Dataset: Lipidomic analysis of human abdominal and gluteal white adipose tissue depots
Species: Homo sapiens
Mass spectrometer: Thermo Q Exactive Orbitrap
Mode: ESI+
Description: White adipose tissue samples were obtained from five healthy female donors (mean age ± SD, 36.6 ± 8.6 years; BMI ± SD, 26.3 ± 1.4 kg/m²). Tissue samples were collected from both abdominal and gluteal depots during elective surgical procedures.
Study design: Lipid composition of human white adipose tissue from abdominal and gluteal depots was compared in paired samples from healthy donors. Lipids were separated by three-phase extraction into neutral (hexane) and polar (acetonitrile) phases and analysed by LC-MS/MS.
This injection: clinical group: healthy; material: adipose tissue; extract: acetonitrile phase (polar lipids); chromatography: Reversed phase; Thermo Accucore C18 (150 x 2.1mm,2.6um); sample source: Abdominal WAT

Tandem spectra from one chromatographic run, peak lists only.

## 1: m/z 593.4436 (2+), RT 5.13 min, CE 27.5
{89.0604, 100};{133.0863, 97};{177.1125, 37};{87.0447, 23};{85.1019, 19};{149.1175, 16};{117.0914, 12};{96.9647, 12};{97.1018, 9};{124.0812, 8};{221.1389, 7};{102.0681, 7};{107.0708, 6};{83.0862, 6}

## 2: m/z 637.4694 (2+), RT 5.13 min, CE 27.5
{133.0863, 100};{581.2438, 100};{89.0604, 90};{525.1812, 47};{177.1125, 45};{159.0767, 32};{149.1176, 19};{307.1291, 14};{393.0866, 13};{117.0915, 12};{342.2480, 12};{341.2437, 11};{308.1327, 10};{221.1385, 8}

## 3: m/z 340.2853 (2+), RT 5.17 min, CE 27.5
{258.1704, 100};{283.2636, 69};{123.1172, 62};{58.0660, 59};{340.2856, 46};{140.1436, 30};{397.3068, 21};{102.0919, 17};{212.1648, 16};{81.0705, 14};{380.2807, 12};{540.4276, 11};{84.0814, 10};{62.0609, 9}

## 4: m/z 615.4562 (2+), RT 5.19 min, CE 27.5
{89.0603, 100};{133.0863, 98};{177.1125, 40};{87.0447, 19};{149.1176, 16};{85.1018, 14};{117.0915, 13};{221.1385, 8};{97.1018, 7};{102.0681, 7};{96.9636, 7};{131.0706, 7};{107.0709, 6};{199.1257, 6}

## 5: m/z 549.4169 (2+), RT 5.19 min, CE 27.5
{89.0604, 100};{133.0863, 93};{177.1125, 35};{87.0448, 22};{85.1019, 19};{149.1176, 18};{102.0681, 10};{97.1019, 9};{140.0685, 9};{107.0709, 8};{117.0915, 8};{124.0811, 8};{221.1391, 7};{199.1255, 7}

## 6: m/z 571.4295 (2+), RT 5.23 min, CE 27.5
{133.0863, 100};{89.0604, 96};{177.1125, 38};{87.0448, 15};{85.1019, 15};{149.1175, 14};{117.0915, 8};{97.1018, 8};{124.0810, 8};{221.1384, 7};{199.1255, 7};{107.0708, 7};{155.0994, 6};{102.0682, 6}

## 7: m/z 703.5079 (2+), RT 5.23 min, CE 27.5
{133.0862, 100};{177.1124, 40};{117.0915, 15};{131.0706, 9};{149.1174, 8};{97.1017, 7};{221.1386, 7};{124.0809, 5};{175.0969, 5};{367.0790, 5};{155.0990, 5};{111.1173, 4};{283.1755, 4};{102.0681, 4}

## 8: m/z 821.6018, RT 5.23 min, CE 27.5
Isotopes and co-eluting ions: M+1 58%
{431.3253, 100};{413.2668, 5};{96.9633, 1}

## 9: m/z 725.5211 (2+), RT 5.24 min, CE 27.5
{133.0862, 100};{177.1125, 42};{117.0914, 15};{221.1390, 11};{131.0707, 10};{102.0920, 9};{124.0809, 7};{341.3247, 6};{175.0970, 6};{149.1176, 6};{300.8956, 5};{368.8825, 4};{452.3461, 4};{521.1678, 4}

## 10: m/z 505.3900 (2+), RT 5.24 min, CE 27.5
{89.0604, 100};{133.0862, 93};{177.1125, 32};{232.9083, 23};{71.0863, 20};{85.1018, 19};{149.1175, 17};{164.9208, 17};{379.2355, 16};{87.0447, 15};{102.0681, 12};{300.8960, 11};{124.0810, 10};{385.1776, 8}

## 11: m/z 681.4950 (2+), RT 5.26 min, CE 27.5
{133.0862, 100};{177.1125, 43};{117.0914, 14};{149.1176, 14};{131.0706, 11};{221.1386, 10};{102.0681, 9};{97.1018, 8};{124.0811, 7};{175.0969, 6};{111.1172, 6};{96.9653, 5};{283.1753, 4};{155.0991, 4}

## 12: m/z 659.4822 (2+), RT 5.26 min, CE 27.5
{133.0863, 100};{177.1125, 40};{149.1175, 16};{117.0915, 14};{221.1388, 9};{97.1018, 9};{96.9644, 7};{131.0706, 7};{124.0812, 6};{111.1173, 5};{102.0680, 5};{283.1759, 5};{107.0708, 5};{199.1258, 4}

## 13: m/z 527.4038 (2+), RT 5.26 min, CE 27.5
{89.0604, 100};{133.0863, 90};{177.1125, 33};{85.1018, 19};{87.0447, 15};{149.1176, 15};{164.9209, 15};{221.1389, 9};{124.0811, 7};{117.0914, 7};{306.8520, 6};{97.1019, 6};{96.9648, 6};{73.0655, 6}

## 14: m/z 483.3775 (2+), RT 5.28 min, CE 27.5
{89.0604, 100};{133.0862, 86};{177.1125, 30};{85.1019, 22};{357.1476, 22};{149.1176, 17};{71.0864, 16};{135.1171, 12};{87.0448, 11};{283.1761, 11};{97.1018, 10};{107.0707, 8};{125.0965, 8};{284.1790, 8}

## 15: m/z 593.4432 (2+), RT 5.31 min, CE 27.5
{133.0863, 100};{89.0603, 95};{177.1125, 40};{87.0447, 20};{85.1018, 18};{149.1176, 17};{117.0915, 11};{97.1017, 11};{102.0681, 9};{221.1385, 8};{107.0707, 7};{83.0861, 7};{199.1257, 6};{96.9660, 5}

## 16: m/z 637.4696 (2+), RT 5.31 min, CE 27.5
{133.0863, 100};{89.0604, 88};{581.2439, 61};{177.1125, 37};{525.1813, 29};{149.1176, 17};{117.0915, 12};{221.1387, 10};{131.0707, 8};{97.1019, 7};{102.0681, 7};{124.0811, 6};{393.0866, 6};{107.0709, 5}

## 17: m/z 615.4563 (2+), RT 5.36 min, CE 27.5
{89.0604, 100};{133.0863, 99};{177.1125, 38};{87.0447, 21};{149.1175, 17};{85.1018, 12};{117.0915, 12};{221.1389, 9};{131.0707, 7};{175.0968, 6};{102.0680, 6};{96.9647, 6};{107.0707, 6};{124.0810, 5}

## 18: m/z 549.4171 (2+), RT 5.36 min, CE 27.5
{89.0604, 100};{133.0862, 91};{177.1124, 36};{85.1019, 20};{149.1176, 18};{87.0447, 16};{117.0915, 8};{107.0708, 7};{97.1017, 7};{83.0862, 7};{95.0861, 7};{124.0810, 6};{102.0681, 6};{80.0552, 6}

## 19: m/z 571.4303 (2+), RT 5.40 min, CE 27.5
{89.0603, 100};{133.0863, 91};{177.1125, 38};{149.1175, 19};{87.0447, 17};{85.1019, 16};{124.0810, 8};{221.1386, 8};{117.0916, 8};{102.0681, 7};{97.1018, 7};{131.0707, 7};{107.0708, 6};{96.9644, 5}

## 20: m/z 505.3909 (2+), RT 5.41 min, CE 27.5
{89.0604, 100};{133.0862, 87};{177.1125, 33};{71.0863, 19};{85.1019, 19};{232.9083, 17};{149.1175, 16};{96.9638, 16};{159.0633, 14};{164.9208, 14};{87.0448, 13};{300.8959, 11};{102.0919, 10};{385.1786, 9}

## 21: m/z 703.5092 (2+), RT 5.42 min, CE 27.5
{133.0863, 100};{177.1125, 37};{367.0797, 14};{117.0915, 14};{149.1176, 9};{221.1387, 9};{102.0681, 8};{226.9518, 8};{131.0706, 8};{155.0992, 7};{288.9226, 7};{97.1019, 6};{124.0811, 6};{111.1174, 6}

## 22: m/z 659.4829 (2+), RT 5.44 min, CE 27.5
{133.0862, 100};{177.1124, 41};{149.1175, 17};{96.9653, 12};{117.0914, 11};{221.1388, 11};{131.0706, 8};{97.1018, 8};{124.0811, 7};{199.1259, 7};{159.0767, 6};{102.0681, 5};{111.1174, 4};{175.0970, 4}

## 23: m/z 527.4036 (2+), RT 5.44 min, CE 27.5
{89.0603, 100};{133.0862, 99};{177.1125, 37};{149.1175, 20};{85.1018, 16};{87.0447, 15};{164.9209, 12};{107.0708, 7};{117.0915, 7};{221.1388, 7};{102.0681, 7};{96.9651, 7};{306.8522, 6};{199.1257, 6}

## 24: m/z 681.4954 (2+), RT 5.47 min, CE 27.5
{133.0862, 100};{177.1125, 33};{117.0914, 15};{149.1175, 14};{97.1018, 8};{124.0811, 8};{131.0708, 7};{175.0971, 6};{199.1259, 6};{155.0995, 6};{221.1388, 5};{111.1174, 5};{159.0766, 5};{96.9628, 5}

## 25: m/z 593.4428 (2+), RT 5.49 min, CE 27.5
{89.0604, 100};{133.0863, 84};{177.1125, 41};{87.0447, 20};{149.1176, 20};{85.1019, 17};{117.0914, 13};{97.1018, 10};{221.1384, 8};{107.0708, 7};{124.0810, 6};{131.0706, 6};{102.0681, 6};{111.1173, 5}

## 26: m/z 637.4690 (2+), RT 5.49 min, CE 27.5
{133.0863, 100};{89.0604, 87};{581.2439, 83};{177.1124, 45};{525.1816, 38};{149.1176, 19};{117.0916, 13};{393.0869, 10};{221.1388, 9};{97.1018, 7};{102.0681, 7};{469.1195, 7};{131.0706, 7};{337.0250, 6}

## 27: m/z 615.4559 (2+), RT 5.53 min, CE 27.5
{133.0862, 100};{89.0604, 98};{177.1124, 38};{87.0448, 21};{85.1019, 18};{149.1176, 16};{117.0914, 11};{97.1017, 8};{221.1385, 8};{131.0707, 6};{96.9634, 5};{107.0708, 5};{124.0809, 5};{155.0996, 5}

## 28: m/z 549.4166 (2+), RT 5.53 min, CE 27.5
{89.0604, 100};{133.0862, 98};{177.1124, 33};{85.1019, 24};{149.1175, 21};{87.0447, 17};{133.1013, 14};{549.4105, 10};{97.1017, 9};{81.0706, 8};{102.0680, 8};{80.0552, 8};{117.0913, 8};{124.0810, 8}

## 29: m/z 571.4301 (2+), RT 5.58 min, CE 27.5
{89.0604, 100};{133.0862, 94};{177.1125, 35};{149.1176, 18};{85.1019, 18};{87.0448, 16};{117.0914, 10};{221.1386, 8};{102.0681, 7};{131.0707, 6};{107.0707, 6};{97.1018, 5};{124.0810, 5};{80.0552, 5}

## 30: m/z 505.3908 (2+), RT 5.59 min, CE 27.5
{89.0604, 100};{133.0863, 90};{177.1125, 37};{71.0863, 22};{149.1175, 21};{85.1019, 21};{232.9082, 19};{87.0447, 15};{300.8957, 9};{216.9230, 9};{221.1384, 8};{107.0709, 8};{83.0863, 8};{348.1803, 8}

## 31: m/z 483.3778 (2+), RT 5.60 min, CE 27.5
{89.0604, 100};{133.0862, 91};{177.1124, 34};{149.1176, 21};{71.0864, 20};{357.1472, 18};{85.1019, 17};{97.1018, 12};{113.0005, 11};{87.0448, 11};{283.1751, 10};{135.1171, 10};{107.0709, 9};{134.0896, 9}

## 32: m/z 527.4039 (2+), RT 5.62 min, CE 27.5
{89.0603, 100};{133.0863, 86};{177.1124, 35};{85.1019, 18};{87.0447, 17};{149.1176, 14};{221.1386, 10};{107.0707, 10};{164.9207, 8};{124.0810, 7};{117.0914, 7};{97.1017, 6};{80.0551, 6};{102.0681, 6}

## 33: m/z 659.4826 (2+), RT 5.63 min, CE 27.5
{133.0863, 100};{177.1125, 41};{117.0913, 13};{149.1176, 13};{221.1388, 11};{97.1016, 10};{102.0681, 9};{96.9647, 8};{719.3474, 8};{131.0707, 7};{107.0707, 5};{175.0970, 5};{134.0895, 5};{199.1259, 4}

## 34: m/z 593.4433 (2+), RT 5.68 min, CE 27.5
{133.0862, 100};{89.0604, 89};{177.1125, 31};{149.1176, 23};{87.0447, 22};{85.1019, 21};{457.1859, 18};{117.0913, 12};{97.1018, 11};{96.9630, 11};{131.0704, 10};{327.2281, 9};{221.1388, 9};{83.0862, 9}

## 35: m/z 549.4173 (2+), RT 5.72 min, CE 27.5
{89.0603, 100};{133.0863, 91};{177.1125, 40};{85.1018, 20};{87.0448, 18};{149.1175, 18};{282.2800, 12};{97.1017, 11};{107.0708, 9};{95.0861, 9};{117.0917, 8};{124.0810, 8};{221.1382, 8};{83.0862, 8}

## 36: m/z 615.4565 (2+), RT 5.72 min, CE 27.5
{133.0862, 100};{89.0604, 87};{177.1125, 32};{87.0448, 22};{149.1176, 17};{85.1019, 17};{615.4590, 15};{117.0915, 13};{221.1389, 12};{97.1019, 10};{96.9650, 9};{343.1322, 8};{131.0706, 8};{111.1172, 6}

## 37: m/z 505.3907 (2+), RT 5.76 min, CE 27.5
{89.0604, 100};{133.0862, 83};{177.1125, 34};{71.0863, 21};{283.2830, 21};{85.1019, 19};{149.1176, 18};{232.9082, 17};{282.2796, 15};{87.0447, 12};{300.8958, 11};{164.9208, 9};{216.9231, 8};{107.0708, 7}

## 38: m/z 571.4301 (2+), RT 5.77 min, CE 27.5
{89.0604, 100};{133.0863, 94};{177.1125, 36};{149.1176, 17};{85.1020, 14};{87.0447, 13};{164.9210, 10};{126.0551, 9};{97.1018, 8};{221.1389, 7};{96.9654, 7};{117.0914, 7};{107.0707, 6};{102.0681, 5}

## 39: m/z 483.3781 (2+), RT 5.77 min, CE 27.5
{89.0604, 100};{133.0862, 97};{177.1125, 34};{85.1019, 20};{71.0863, 18};{149.1176, 16};{357.1478, 14};{87.0447, 14};{97.1018, 9};{102.0680, 8};{135.1169, 8};{107.0707, 8};{283.1760, 7};{117.0913, 7}

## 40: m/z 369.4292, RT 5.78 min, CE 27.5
{369.4291, 100};{327.0786, 33};{164.9209, 10};{107.9674, 3};{232.9083, 3};{80.9486, 2};{90.9772, 2};{324.3267, 2};{328.0825, 2};{96.9655, 2};{57.0707, 1};{95.0861, 1};{81.0705, 1};{123.1172, 1}

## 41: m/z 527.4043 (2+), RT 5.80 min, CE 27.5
{89.0604, 100};{133.0862, 95};{177.1125, 34};{85.1019, 19};{149.1176, 17};{87.0448, 16};{164.9207, 14};{270.2798, 10};{221.1386, 9};{242.2481, 7};{102.0681, 7};{124.0809, 7};{117.0914, 7};{97.1017, 7}

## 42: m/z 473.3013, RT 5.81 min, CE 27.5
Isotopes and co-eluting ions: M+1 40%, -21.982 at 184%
{473.3014, 100};{221.0189, 52};{281.0762, 1};{262.0457, 1};{80.9485, 1}

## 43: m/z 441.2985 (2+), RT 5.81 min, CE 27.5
{441.2983, 100};{65.8128, 9};{315.1571, 8};{334.7285, 7};{216.1232, 7};{102.0918, 5};{123.1172, 4};{482.3246, 3};{96.9654, 3};{83.0862, 3};{90.9772, 3};{220.9352, 3};{202.1080, 2};{81.0705, 2}

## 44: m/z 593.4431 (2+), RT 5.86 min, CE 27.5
{89.0603, 100};{133.0862, 97};{473.3015, 46};{177.1125, 39};{85.1019, 21};{149.1175, 16};{87.0447, 13};{117.0913, 11};{83.0862, 11};{96.9653, 10};{221.1385, 9};{95.0862, 9};{109.1017, 8};{184.0737, 8}

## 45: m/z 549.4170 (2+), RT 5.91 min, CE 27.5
{89.0604, 100};{133.0862, 91};{177.1125, 33};{85.1019, 30};{149.1175, 18};{87.0448, 17};{95.0862, 14};{97.1018, 11};{109.1018, 11};{83.0862, 11};{96.9654, 10};{81.0706, 10};{549.4138, 9};{121.1015, 9}

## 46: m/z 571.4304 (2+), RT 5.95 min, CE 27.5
{89.0604, 100};{133.0862, 97};{177.1125, 33};{149.1174, 19};{87.0447, 18};{85.1019, 16};{96.9645, 15};{164.9209, 10};{117.0915, 8};{102.0681, 8};{283.1757, 7};{97.1018, 6};{124.0810, 6};{155.0994, 6}

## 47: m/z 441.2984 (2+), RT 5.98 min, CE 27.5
{441.2983, 100};{315.1571, 10};{65.9061, 4};{123.1172, 4};{102.0919, 3};{482.3253, 3};{334.7281, 2};{96.9645, 2};{216.1234, 2};{81.0705, 2};{90.9772, 2};{171.0056, 2};{501.3549, 2};{585.3743, 1}

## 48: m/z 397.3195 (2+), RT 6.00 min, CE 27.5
{171.1256, 100};{258.1704, 73};{58.0660, 57};{454.3897, 56};{123.1172, 51};{212.1647, 24};{140.1436, 22};{145.0497, 18};{397.3159, 16};{107.9673, 16};{81.0706, 15};{171.6271, 13};{455.3928, 12};{57.0707, 11}

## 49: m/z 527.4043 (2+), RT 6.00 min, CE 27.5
{89.0604, 100};{133.0862, 94};{177.1124, 30};{164.9209, 22};{149.1177, 18};{96.9645, 18};{87.0446, 17};{85.1018, 14};{102.0920, 10};{306.8525, 10};{221.1386, 8};{134.0897, 7};{107.0708, 6};{117.0915, 6}

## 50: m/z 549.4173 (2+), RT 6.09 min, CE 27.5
{133.0862, 100};{89.0603, 94};{149.1175, 28};{95.0861, 25};{177.1124, 24};{85.1018, 23};{248.1650, 17};{83.0863, 16};{81.0706, 15};{87.0447, 13};{102.0681, 13};{109.1017, 13};{135.1172, 12};{97.1018, 12}

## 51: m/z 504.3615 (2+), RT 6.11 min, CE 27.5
{248.1648, 100};{347.1774, 88};{266.1757, 50};{102.0919, 48};{340.3215, 40};{403.2403, 30};{210.1128, 29};{232.9081, 27};{407.2352, 26};{123.1172, 21};{202.1077, 17};{300.8957, 16};{463.2980, 14};{585.3757, 13}

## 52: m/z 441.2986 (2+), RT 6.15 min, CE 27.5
{441.2982, 100};{315.1570, 8};{65.9045, 3};{482.3248, 3};{216.1234, 3};{334.7279, 3};{123.1172, 2};{102.0918, 2};{284.6839, 2};{96.9646, 2};{501.3552, 1};{90.9771, 1};{585.3757, 1};{83.0861, 1}

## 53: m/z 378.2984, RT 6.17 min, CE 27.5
{185.0811, 100};{129.0185, 69};{378.2980, 20};{245.1388, 16};{164.9209, 7};{157.0132, 7};{259.1547, 6};{224.8764, 5};{57.0707, 4};{89.0604, 4};{189.0760, 4};{96.9628, 2};{133.0862, 2};{203.0916, 2}

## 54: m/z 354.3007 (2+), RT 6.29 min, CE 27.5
{258.1704, 100};{368.3528, 75};{311.2947, 73};{58.0660, 63};{123.1172, 58};{354.3005, 43};{140.1436, 25};{397.3067, 25};{212.1647, 21};{103.0759, 19};{380.2799, 16};{81.0705, 14};{102.0919, 13};{62.0609, 12}

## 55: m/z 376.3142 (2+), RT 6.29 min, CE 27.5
{102.0919, 100};{368.3528, 65};{123.1173, 49};{302.1967, 41};{376.3139, 35};{311.2949, 33};{568.4583, 19};{62.0609, 18};{81.0706, 10};{441.3333, 7};{369.3563, 7};{234.1779, 6};{65.6133, 5};{128.1074, 5}

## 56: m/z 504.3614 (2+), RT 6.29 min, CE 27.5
{347.1772, 100};{102.0919, 58};{340.3219, 56};{403.2401, 53};{232.9079, 32};{407.2351, 26};{300.8954, 26};{123.1171, 20};{202.1075, 18};{585.3749, 18};{463.2970, 16};{248.1650, 15};{231.1229, 15};{469.3522, 15}

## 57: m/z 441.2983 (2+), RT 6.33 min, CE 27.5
{441.2983, 100};{315.1570, 9};{482.3247, 3};{171.0055, 2};{102.0919, 2};{96.9652, 2};{216.1233, 1};{501.3568, 1};{123.1171, 1};{380.3889, 1};{334.7280, 1};{81.0705, 1};{83.0862, 1};{189.0164, 1}

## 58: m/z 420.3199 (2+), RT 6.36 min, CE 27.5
{71.0863, 100};{85.1018, 65};{135.1172, 58};{195.1231, 55};{149.0236, 48};{80.9485, 44};{216.9231, 40};{158.9644, 34};{90.9773, 29};{72.0896, 27};{226.9514, 25};{150.0268, 22};{191.1797, 20};{89.0604, 17}

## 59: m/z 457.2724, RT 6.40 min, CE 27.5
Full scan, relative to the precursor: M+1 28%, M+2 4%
{457.2789, 100};{96.9645, 73};{107.9673, 51};{90.9773, 51};{83.0862, 35};{439.3591, 29};{290.6814, 28};{147.0655, 27};{343.1297, 26};{164.9209, 26};{129.0548, 24};{111.0444, 23};{159.8221, 22}

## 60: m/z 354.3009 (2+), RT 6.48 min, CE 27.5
{258.1705, 100};{103.0759, 87};{123.1172, 70};{58.0660, 69};{311.2949, 68};{368.3529, 65};{354.3004, 58};{140.1436, 27};{212.1647, 26};{397.3062, 25};{66.3330, 18};{102.0918, 18};{380.2801, 16};{84.0815, 15}
